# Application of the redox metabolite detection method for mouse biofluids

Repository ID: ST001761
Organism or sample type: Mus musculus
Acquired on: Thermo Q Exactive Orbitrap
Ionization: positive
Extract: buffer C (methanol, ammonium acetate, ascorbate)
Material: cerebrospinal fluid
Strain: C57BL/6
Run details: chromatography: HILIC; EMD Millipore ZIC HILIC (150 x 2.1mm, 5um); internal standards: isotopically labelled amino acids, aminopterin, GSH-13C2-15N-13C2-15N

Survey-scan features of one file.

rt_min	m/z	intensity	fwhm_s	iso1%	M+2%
11.83	158.118	1.9e4	18	-	-
11.83	332.005	1.9e4	18	-	-
11.83	182.024	1.9e4	20	-	-
11.83	217.950	1.8e4	9	-	-
11.83	225.196	1.6e4	13	-	-
11.83	126.066	1.5e4	13	-	-
11.87	239.922	4.9e4	15	-	-
11.87	224.979	4.4e4	13	-	-
11.87	180.894	3.3e4	20	-	-
11.87	310.086	3.3e4	15	-	-
11.87	218.974	3.1e4	20	-	-
11.87	183.965	2.7e4	15	-	-
11.87	236.985	2.5e4	9	-	-
11.87	202.997	2.2e4	15	-	-
11.87	189.148	2.2e4	24	-	-
11.87	223.096	2.2e4	26	-	-
11.87	557.246	2.0e4	11	-	-
11.87	199.930	1.9e4	9	-	-
11.87	172.097	1.8e4	55	-	-
11.87	394.352	1.7e4	11	-	-
11.91	260.001	4.9e4	15	-	-
11.91	204.913	4.6e4	20	-	-
11.91	240.956	4.0e4	18	-	-
11.91	223.945	3.4e4	13	-	-
11.91	244.023	3.2e4	18	-	-
11.91	101.071	3.1e4	24	-	-
11.91	280.162	2.4e4	70	-	-
11.91	327.077	1.8e4	18	-	-
11.91	157.086	1.7e4	9	-	-
11.91	247.226	1.5e4	11	-	-
11.94	384.077	5.7e4	15	-	-
11.94	180.087	4.3e4	55	-	-
11.94	389.032	3.1e4	11	-	-
11.94	238.888	2.5e4	13	-	-
11.94	198.896	2.3e4	11	-	-
11.94	203.143	2.1e4	13	-	-
11.98	203.150	5.7e4	18	-	-
11.98	232.042	3.4e4	59	-	-
11.98	120.065	2.1e4	9	-	-
11.98	169.086	2.0e4	33	-	-
11.98	409.183	1.9e4	22	-	-
11.98	137.096	1.8e4	33	-	-
11.98	152.071	1.5e4	11	-	-
12.02	251.070	2.1e4	24	-	-
12.02	118.086	2.1e4	24	-	-
12.02	244.190	1.8e4	9	-	-
12.02	187.133	1.7e4	13	-	-
12.02	132.102	1.6e4	9	-	-
12.02	187.096	1.6e4	15	-	-
12.02	139.087	1.5e4	18	-	-
12.02	115.075	1.5e4	11	-	-
12.02	273.960	1.4e4	9	-	-
12.05	236.998	4.8e4	31	-	-
12.05	155.118	2.4e4	53	-	-
12.05	252.159	2.3e4	11	-	-
12.05	140.118	2.1e4	22	-	-
12.05	125.038	2.0e4	18	-	-
12.05	208.045	2.0e4	9	-	-
12.05	293.989	1.9e4	20	-	-
12.05	127.050	1.5e4	15	-	-
12.05	147.076	1.5e4	9	-	-
12.09	445.119	3.5e4	79	-	-
12.09	278.012	2.4e4	26	-	-
12.09	268.190	2.3e4	37	-	-
12.09	138.091	2.1e4	66	-	-
12.09	90.091	2.0e4	31	-	-
12.09	256.030	2.0e4	15	-	-
12.09	154.086	1.9e4	13	-	-
12.09	220.920	1.8e4	9	-	-
12.09	116.002	1.7e4	26	-	-
12.09	448.349	1.7e4	13	-	-
12.09	327.252	1.7e4	20	-	-
12.09	175.131	1.3e4	13	-	-
12.13	221.003	5.9e4	24	-	-
12.13	297.057	3.6e4	31	-	-
12.13	180.044	2.9e4	112	-	-
12.13	304.899	2.8e4	13	-	-
12.13	175.112	2.6e4	28	-	-
12.13	217.950	2.2e4	39	-	-
12.13	215.016	2.1e4	13	-	-
12.13	214.180	2.0e4	39	-	-
12.13	181.122	2.0e4	18	-	-
12.13	157.086	1.9e4	11	-	-
12.13	166.097	1.9e4	9	-	-
12.13	465.376	1.8e4	15	-	-
12.13	158.117	1.5e4	15	-	-
12.16	98.984	4.0e4	46	-	-
12.16	333.334	3.3e4	13	-	-
12.16	620.435	3.2e4	13	-	-
12.16	200.164	2.8e4	66	-	-
12.16	236.897	2.8e4	9	-	-
12.16	521.380	2.7e4	28	-	-
12.16	493.349	2.2e4	35	-	-
12.16	438.378	2.1e4	26	-	-
12.16	203.007	1.8e4	9	-	-
12.16	166.107	1.8e4	18	-	-
12.16	195.974	1.6e4	22	-	-
12.16	122.096	1.6e4	15	-	-
12.16	195.138	1.6e4	9	-	-
12.20	220.925	3.2e4	61	-	-
12.20	183.102	2.8e4	59	-	-
12.20	121.040	2.4e4	42	-	-
12.20	759.220	2.4e4	15	-	-
12.20	215.164	2.3e4	46	-	-
12.20	186.912	2.1e4	28	-	-
12.20	275.163	2.1e4	9	-	-
12.20	185.092	1.9e4	11	-	-
12.20	193.008	1.8e4	20	-	-
12.20	550.217	1.6e4	26	-	-
12.20	512.415	1.6e4	15	-	-
12.20	322.294	1.6e4	9	-	-
12.20	91.054	1.3e4	9	-	-
12.24	125.038	2.7e4	13	-	-
12.24	359.079	2.6e4	13	-	-
12.24	327.077	2.2e4	11	-	-
12.24	258.980	1.6e4	9	-	-
12.27	164.930	5.8e4	129	-	-
12.27	186.185	3.2e4	88	-	-
12.27	168.123	3.1e4	72	-	-
12.27	434.140	2.6e4	13	-	-
12.27	142.086	2.6e4	48	-	-
12.27	197.017	2.4e4	28	-	-
12.27	292.987	2.2e4	13	-	-
12.27	128.071	2.0e4	11	-	-
12.27	196.105	2.0e4	31	-	-
12.27	133.101	1.9e4	22	-	-
12.27	203.143	1.7e4	11	-	-
12.27	257.967	1.7e4	20	-	-
12.27	200.172	1.5e4	9	-	-
12.31	214.032	4.2e4	129	-	-
12.31	196.980	3.5e4	53	-	-
12.31	117.102	1.5e4	11	-	-
12.35	218.988	5.5e4	15	-	-
12.35	308.885	2.5e4	31	-	-
12.35	197.008	2.2e4	44	-	-
12.35	304.899	2.0e4	11	-	-
12.35	448.290	1.9e4	28	-	-
12.35	145.170	1.9e4	15	-	-
12.35	193.159	1.8e4	11	-	-
12.35	327.252	1.6e4	9	-	-
12.35	178.903	1.2e4	9	-	-
12.38	109.101	2.5e4	66	-	-
12.38	409.182	2.3e4	20	-	-
12.38	278.268	2.2e4	28	-	-
12.38	233.967	2.1e4	20	-	-
12.38	218.895	2.0e4	42	-	-
12.38	312.167	1.9e4	28	-	-
12.38	304.936	1.8e4	11	-	-
12.38	144.102	1.5e4	11	-	-
12.38	187.096	1.4e4	13	-	-
12.42	180.110	3.2e4	53	-	-
12.42	415.211	2.6e4	35	-	-
12.42	165.087	2.5e4	13	-	-
12.42	185.154	2.5e4	61	-	-
12.42	148.025	2.5e4	20	-	-
12.42	129.066	2.0e4	9	-	-
12.42	220.919	1.8e4	15	-	-
12.42	163.112	1.8e4	33	-	-
12.42	170.117	1.7e4	18	-	-
12.42	304.299	1.5e4	9	-	-
12.46	121.040	2.0e4	22	-	-
12.46	200.201	1.6e4	18	-	-
12.46	125.060	1.5e4	11	-	-
12.49	759.219	2.5e4	24	-	-
12.49	217.107	2.3e4	85	-	-
12.49	166.064	2.3e4	68	-	-
12.49	686.199	2.2e4	33	-	-
12.49	240.142	2.0e4	15	-	-
12.49	415.042	1.9e4	24	-	-
12.49	159.065	1.7e4	9	-	-
12.49	322.294	1.6e4	11	-	-
12.49	87.044	1.6e4	20	-	-
12.49	182.009	1.4e4	11	-	-
12.53	327.077	2.9e4	55	-	-
12.53	298.187	2.9e4	22	-	-
12.53	125.038	2.4e4	18	-	-
12.53	118.086	2.4e4	22	-	-
12.53	488.357	2.1e4	15	-	-
12.53	244.190	1.9e4	11	-	-
12.53	237.169	1.9e4	35	-	-
12.53	664.461	1.8e4	13	-	-
12.53	111.055	1.8e4	26	-	-
12.53	344.892	1.8e4	20	-	-
12.53	112.039	1.7e4	9	-	-
12.53	235.154	1.6e4	20	-	-
12.53	256.983	1.6e4	9	-	-
12.53	156.987	1.5e4	20	-	-
12.53	156.102	1.5e4	15	-	-
12.53	180.102	1.4e4	13	-	-
12.53	156.077	1.3e4	11	-	-
12.56	322.909	3.0e4	46	-	-
12.56	118.068	2.9e4	99	-	-
12.56	236.112	2.7e4	53	-	-
12.56	172.097	2.3e4	35	-	-
12.56	128.071	2.2e4	11	-	-
12.56	492.404	2.0e4	9	-	-
12.56	247.226	1.8e4	18	-	-
12.56	327.252	1.7e4	9	-	-
12.60	141.051	7.5e4	406	-	-
12.60	98.984	3.3e4	24	-	-
